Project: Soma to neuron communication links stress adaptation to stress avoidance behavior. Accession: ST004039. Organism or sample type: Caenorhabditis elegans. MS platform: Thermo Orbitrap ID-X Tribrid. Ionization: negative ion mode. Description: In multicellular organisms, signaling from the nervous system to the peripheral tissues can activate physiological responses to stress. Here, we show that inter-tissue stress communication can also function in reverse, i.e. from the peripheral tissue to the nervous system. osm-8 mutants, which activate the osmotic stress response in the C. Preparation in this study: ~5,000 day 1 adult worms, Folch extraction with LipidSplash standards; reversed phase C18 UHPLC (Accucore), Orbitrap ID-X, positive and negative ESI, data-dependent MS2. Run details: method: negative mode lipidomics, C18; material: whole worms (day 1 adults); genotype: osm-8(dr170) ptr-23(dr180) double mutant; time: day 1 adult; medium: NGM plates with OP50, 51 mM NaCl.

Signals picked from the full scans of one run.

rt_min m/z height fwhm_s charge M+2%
1.21 393.2126 1.1e5 17 - -
1.21 547.2759 1.1e5 15 - -
1.21 387.2386 1.0e5 23 - -
1.21 335.1710 1.0e5 27 - -
1.21 291.1448 1.0e5 21 - -
1.21 429.1764 9.7e4 20 - -
1.21 605.3182 9.4e4 9 - -
1.21 451.2183 9.1e4 15 - -
1.21 463.2549 8.8e4 20 - -
1.21 469.3168 8.8e4 8 - -
1.21 441.2853 8.8e4 23 - -
1.21 535.3121 8.6e4 8 - -
1.21 529.3018 8.4e4 15 - -
1.21 383.2436 8.1e4 23 - -
1.21 258.1062 7.8e4 30 - -
1.21 346.1585 7.7e4 14 - -
1.21 503.2128 6.9e4 11 - -
1.21 289.1807 6.5e4 9 - -
1.21 315.2174 6.5e4 64 - -
1.21 389.3087 6.3e4 11 - -
1.21 375.0240 5.5e4 11 - -
1.23 371.0472 3.5e5 11 - -
1.23 448.1738 2.7e5 12 - -
1.23 309.2070 2.2e5 24 - -
1.23 421.1551 1.6e5 12 - -
1.23 431.1836 1.6e5 11 - -
1.23 291.0907 1.5e5 14 - -
1.23 449.2387 1.4e5 15 - -
1.23 253.1807 1.3e5 21 - -
1.23 317.9766 1.3e5 38 - -
1.23 295.1913 1.2e5 26 - -
1.23 403.1605 9.2e4 14 - -
1.28 436.2466 4.3e5 9 1 -
1.28 514.0178 7.3e4 11 - -
1.28 449.0927 5.0e4 15 - -
1.28 531.2350 4.6e4 8 - -
1.31 545.1726 5.0e4 11 - -
1.31 453.3217 4.7e4 34 - -
1.34 448.0949 2.4e5 15 - -
1.34 279.1089 1.4e5 9 - -
1.34 421.0759 1.1e5 17 - -
1.34 531.1571 7.5e4 15 - -
1.34 545.0819 5.0e4 9 - -
1.36 447.0633 2.5e5 18 1 -
1.36 413.1965 2.4e5 14 1 -
1.36 294.1238 2.1e5 11 - -
1.36 498.2625 1.3e5 9 - -
1.36 381.0087 4.7e4 30 - -
1.39 267.1964 1.4e5 35 - -
1.39 297.1528 5.6e4 6 - -
1.39 487.2334 5.4e4 11 - -
1.44 474.2621 1.5e5 9 - -
1.44 499.0921 9.3e4 14 - -
1.44 423.0727 6.2e4 15 - -
1.46 360.0461 1.6e5 11 - -
1.46 361.0440 1.0e5 11 - -
1.46 301.0231 9.7e4 12 - -
1.49 345.0314 4.6e4 9 - -
1.51 313.0783 3.0e5 15 - -
1.51 574.3146 1.5e5 12 1 -
1.51 297.0469 1.1e5 15 - -
1.51 547.0765 1.1e5 12 - -
1.54 467.2432 2.1e5 14 1 -
1.54 450.2622 2.0e5 9 - -
1.54 494.2883 7.4e4 12 - -
1.54 525.2008 6.4e4 11 - -
1.56 293.1795 1.1e5 20 - -
1.56 428.2075 9.1e4 9 - -
1.56 334.9194 6.9e4 9 - -
1.56 296.1137 5.7e4 6 - -
1.56 394.9402 5.5e4 11 - -
1.56 362.1321 5.1e4 11 - -
1.59 442.1386 1.4e5 12 - -
1.59 415.1196 9.3e4 12 - -
1.59 439.1641 7.5e4 11 - -
1.62 379.1431 1.6e5 12 - -
1.62 493.1361 6.0e4 14 - -
1.62 472.2464 4.9e4 9 - -
1.62 271.2066 4.6e4 14 - -
1.64 257.1756 1.6e5 15 - -
1.64 385.0628 5.9e4 11 - -
1.67 293.0701 2.5e5 12 - -
1.67 754.3929 8.9e4 20 1 -
1.67 550.3147 7.7e4 12 - -
1.67 354.0900 7.2e4 6 - -
1.67 350.2332 6.4e4 12 - -
1.67 326.2335 5.0e4 14 - -
1.69 301.2382 6.6e4 26 - -
1.69 355.0878 6.3e4 11 - -
1.69 508.0616 6.1e4 21 - -
1.72 311.1685 1.4e5 12 - -
1.72 391.2849 8.1e4 14 - -
1.72 253.1416 6.6e4 8 - -
1.74 346.2595 3.1e5 12 1 -
1.74 507.0303 2.5e5 24 1 -
1.74 427.0552 1.2e5 20 - -
1.74 453.1564 8.4e4 12 - -
1.74 545.2966 5.4e4 38 - -
1.77 682.3332 1.6e5 14 - -
1.77 301.2171 1.0e5 14 - -
1.77 476.2777 8.0e4 8 - -
1.77 446.0654 5.8e4 20 - -
1.77 313.1807 5.3e4 9 - -
1.77 575.1080 5.1e4 8 - -
1.79 314.2335 3.6e5 12 1 -
1.79 315.2539 1.8e5 20 - -
1.79 283.0795 8.7e4 17 - -
1.79 467.3374 4.6e4 38 - -
1.79 339.1996 4.6e4 46 - -
1.82 319.2277 2.3e5 18 1 -
1.82 580.2656 9.5e4 14 - -
1.82 526.2935 7.0e4 9 - -
1.82 577.2864 5.3e4 105 - -
1.84 538.3147 2.8e5 9 1 -
1.84 475.1145 1.1e5 9 - -
1.84 603.3034 7.2e4 18 - -
1.84 683.3358 6.2e4 11 - -
1.84 575.2705 5.1e4 58 - -
1.84 586.3145 4.8e4 11 - -
1.87 302.2335 2.6e5 9 - -
1.87 445.0659 2.1e5 18 - -
1.87 324.1163 9.4e4 12 - -
1.87 296.2230 7.9e4 11 - -
1.87 383.1707 5.7e4 135 - -
1.89 383.1380 4.1e5 12 1 9
1.89 317.2120 3.3e5 23 1 -
1.89 698.3668 1.1e5 21 1 -
1.89 455.2647 4.6e4 43 - -
1.92 421.2263 9.6e4 6 - -
1.92 415.3060 4.8e4 41 - -
1.92 435.1868 4.5e4 46 - -
1.95 352.2489 1.7e5 14 1 -
1.95 383.2223 5.9e4 6 - -
1.95 293.1754 5.5e4 21 - -
1.95 980.5123 5.3e4 47 - -
1.95 522.1136 4.6e4 20 - -
1.97 474.2622 3.5e5 12 1 -
1.97 436.2465 1.2e5 9 - -
1.97 464.2778 8.3e4 9 - -
1.97 276.1603 7.6e4 11 - -
1.97 365.1094 6.0e4 14 - -
1.97 302.9848 5.1e4 18 - -
2.00 526.3146 2.6e5 9 1 -
2.00 462.2621 9.0e4 6 - -
2.00 441.2513 8.2e4 9 - -
2.02 293.2121 4.0e5 20 1 -
2.02 501.0991 2.4e5 15 1 -
2.02 526.2577 1.3e5 9 - -
2.02 303.1534 1.2e5 12 - -
2.02 564.3302 9.6e4 12 1 -
2.02 485.2772 6.9e4 9 - -
2.02 340.2489 5.7e4 8 - -
2.05 405.2490 9.4e4 23 - -
2.05 529.3021 5.7e4 26 - -
2.07 376.2489 1.2e5 12 1 -
2.07 508.0304 5.0e4 18 - -
2.10 726.3983 4.6e4 15 - -
2.12 325.1841 1.9e5 11 - -
2.12 321.2433 1.3e5 27 1 -
2.12 346.1445 8.1e4 15 - -
2.12 429.2854 5.2e4 85 - -
2.12 491.2131 4.9e4 29 - -
2.15 450.2622 3.1e5 8 1 -
2.15 424.2466 2.5e5 8 - -
2.15 268.2281 1.5e5 11 - -
2.15 369.2101 5.9e4 9 - -
2.17 351.1659 1.6e5 15 - -
2.17 317.1545 7.4e4 11 - -
2.17 534.2832 5.7e4 6 - -
2.17 644.4024 5.2e4 24 - -
2.17 561.3277 4.7e4 14 - -
2.20 473.2829 3.0e5 41 1 -
2.20 339.1809 5.5e4 81 - -
2.20 387.2748 5.3e4 105 - -
2.20 559.3485 4.7e4 17 - -
2.20 293.0700 4.7e4 9 - -
2.23 435.1512 4.2e5 14 1 14
2.23 372.2752 2.5e5 12 1 -
2.23 312.2543 2.1e5 12 - -
2.23 310.2386 9.0e4 11 - -
2.23 684.3491 7.8e4 12 - -
2.23 309.2433 7.7e4 26 - -
2.23 403.2697 5.8e4 97 - -
2.23 357.2067 4.6e4 14 - -
2.23 756.4084 4.6e4 21 - -
2.23 418.2159 4.5e4 91 - -
2.25 257.2120 1.1e5 24 - -
2.25 750.3982 6.8e4 21 - -
2.25 516.1576 5.0e4 11 - -
2.30 378.2645 3.2e5 12 1 -
2.30 469.2285 4.7e4 37 - -
2.33 438.2622 4.1e5 9 - -
2.33 292.0898 1.1e5 14 - -
2.33 285.2433 1.1e5 30 - -
2.33 764.4139 8.1e4 18 1 -
2.33 280.2361 5.3e4 61 - -
2.33 320.2310 5.2e4 18 - -
2.33 732.4084 5.2e4 29 - -
2.33 369.0854 5.1e4 11 - -
2.33 311.1134 4.7e4 63 - -
